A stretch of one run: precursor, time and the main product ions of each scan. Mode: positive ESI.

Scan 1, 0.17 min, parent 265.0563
mz,intensity
61.040,10
84.960,21
98.987,6
101.986,5
102.970,5
116.997,7
130.050,14
135.007,6
144.992,37
151.075,6
163.003,100
177.967,11
181.013,12
205.024,12
210.004,6

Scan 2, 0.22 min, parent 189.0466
mz,intensity
118.046,7
119.030,32
129.014,6
137.041,20
147.025,100
148.026,8
161.052,19
165.036,28
179.062,11

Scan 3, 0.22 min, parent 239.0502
mz,intensity
118.046,6
136.996,14
143.041,5
155.007,16
161.052,100
162.053,8
179.018,47
179.062,56
180.063,5
197.028,56
198.029,5

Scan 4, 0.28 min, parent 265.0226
mz,intensity
84.960,19
98.975,37
98.986,7
102.970,4
116.986,24
116.997,8
130.050,4
134.996,12
135.007,7
144.981,24
144.992,29
158.996,40
162.991,31
163.003,100
177.007,31
181.014,10
205.002,9
205.024,12

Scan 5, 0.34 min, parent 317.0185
mz,intensity
50.898,5
50.924,5
61.040,12
80.061,6
116.997,11
135.007,8
138.056,6
172.028,9
172.953,18
214.962,100
232.973,53
233.113,7
256.988,35

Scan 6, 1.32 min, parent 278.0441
mz,intensity
61.040,10
80.948,6
108.037,5
165.089,8
192.033,28
210.044,100
213.923,8
228.054,11
236.022,44
254.033,71

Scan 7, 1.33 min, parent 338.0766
mz,intensity
192.034,8
210.043,57
228.055,16
236.023,69
237.026,5
252.066,4
253.049,5
254.033,100
272.043,6
278.043,48
296.055,39

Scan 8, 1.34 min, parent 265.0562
mz,intensity
61.040,4
84.960,20
98.986,6
116.997,9
130.050,8
135.007,5
144.992,34
163.003,100
181.013,12
205.025,13

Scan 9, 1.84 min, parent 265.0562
mz,intensity
61.040,6
84.960,15
98.987,6
102.970,4
116.997,4
130.050,16
135.008,5
144.992,31
163.002,100
177.967,5
181.013,11
205.024,15

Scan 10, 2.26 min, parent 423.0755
mz,intensity
67.091,5
143.981,5
163.055,6
208.039,23
335.049,20
353.059,70
363.043,96
364.046,8
371.070,100
372.073,9
381.055,30

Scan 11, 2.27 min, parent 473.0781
mz,intensity
78.110,5
166.126,5
172.945,6
335.046,8
353.017,15
353.059,63
371.025,100
371.070,64
389.035,65

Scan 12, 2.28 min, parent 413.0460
mz,intensity
55.027,5
76.959,6
104.885,6
136.048,12
176.828,6
225.089,7
228.120,7
269.961,9
323.287,9
335.045,10
353.057,71
354.062,8
371.025,49
371.070,100
389.035,24

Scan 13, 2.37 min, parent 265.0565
mz,intensity
61.040,6
84.960,19
98.986,7
116.997,6
130.050,18
135.008,6
144.992,31
163.003,100
177.967,6
181.013,11
205.025,14

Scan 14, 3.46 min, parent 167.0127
mz,intensity
84.960,100
102.970,25
120.981,12
124.051,10
142.061,5
143.997,6

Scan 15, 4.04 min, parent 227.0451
mz,intensity
84.960,39
86.097,4
98.986,9
100.112,4
101.986,6
102.970,10
114.066,9
116.997,14
119.997,5
120.981,5
135.008,16
144.992,24
162.008,4
163.003,100
181.013,10

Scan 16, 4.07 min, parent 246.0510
mz,intensity
84.960,24
91.054,4
98.987,8
102.970,5
116.997,10
135.008,7
144.992,31
163.003,100
181.013,15
205.024,7

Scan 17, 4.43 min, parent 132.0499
mz,intensity
56.965,23
61.040,20
68.008,29
77.013,100
86.018,30
86.096,10
88.004,7
88.023,9
89.023,5
100.029,8

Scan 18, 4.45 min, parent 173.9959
mz,intensity
74.931,9
98.986,11
116.997,13
125.003,6
130.065,100
135.008,24
151.938,4
152.974,6
170.984,7

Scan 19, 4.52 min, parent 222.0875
mz,intensity
98.986,14
105.033,49
116.997,18
135.008,33
137.070,4
144.992,4
158.024,4
163.003,14
166.098,10
181.072,75
194.092,100
222.088,54

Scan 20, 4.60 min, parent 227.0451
mz,intensity
84.960,43
86.096,4
98.986,9
100.112,5
101.986,6
102.970,10
114.066,9
116.997,13
119.997,5
120.981,5
135.008,17
144.992,31
162.007,7
163.003,100
181.013,14
186.019,4

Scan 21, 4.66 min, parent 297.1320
mz,intensity
61.040,39
133.065,100
232.928,15
250.938,5
297.130,5

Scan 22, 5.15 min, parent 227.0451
mz,intensity
84.960,44
98.987,11
101.986,8
102.970,11
114.066,7
116.997,15
119.997,6
120.981,5
135.008,17
144.992,28
162.007,6
163.003,100
181.013,12
186.018,5

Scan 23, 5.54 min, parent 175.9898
mz,intensity
74.931,11
98.987,9
116.997,11
130.065,100
135.008,20
135.055,4
151.938,11
152.974,6
153.937,4
158.081,5
170.984,5

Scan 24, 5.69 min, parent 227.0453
mz,intensity
84.960,40
98.987,10
101.986,7
102.970,9
114.066,5
116.997,13
117.980,5
119.997,6
135.008,17
144.992,27
161.969,7
162.007,7
163.003,100
181.013,16
186.018,6

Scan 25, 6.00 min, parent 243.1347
mz,intensity
83.022,9
114.066,4
116.975,31
132.969,75
134.985,11
150.980,30
160.964,92
178.975,100
191.983,9
201.990,4
219.978,4
224.103,10
243.137,16

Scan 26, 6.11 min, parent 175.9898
mz,intensity
74.931,7
98.986,11
116.997,15
130.065,100
135.008,17
135.055,5
151.938,18
152.974,7
153.937,11
170.984,7

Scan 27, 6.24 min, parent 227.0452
mz,intensity
84.960,44
98.986,10
100.112,4
101.986,7
102.970,11
114.066,5
116.997,14
117.980,8
119.997,4
120.980,5
135.008,16
144.992,28
161.969,10
162.007,8
163.003,100
163.965,5
181.013,13
186.019,5

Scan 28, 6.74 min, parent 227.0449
mz,intensity
84.960,43
98.987,11
101.986,7
102.970,12
114.066,6
114.956,8
116.972,7
116.997,15
117.980,17
119.975,10
135.008,14
144.992,32
161.969,25
162.007,6
163.003,100
163.965,12
181.013,14
186.019,8

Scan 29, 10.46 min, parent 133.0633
mz,intensity
62.020,6
86.096,40
89.002,100
98.007,69
117.960,16

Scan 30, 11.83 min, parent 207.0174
mz,intensity
84.960,4
115.964,100
116.972,6
133.975,42
148.087,5
155.975,5
156.991,5
165.113,7
165.991,5
184.001,12
190.097,5

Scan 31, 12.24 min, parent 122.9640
mz,intensity
56.965,33
70.013,13
79.018,100
88.023,64

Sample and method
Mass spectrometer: Q Exactive
Run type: blank
Method: C18 RP-UHPLC, positive mode, Q Exactive
Title: IIN - Seed Urine Data
MassIVE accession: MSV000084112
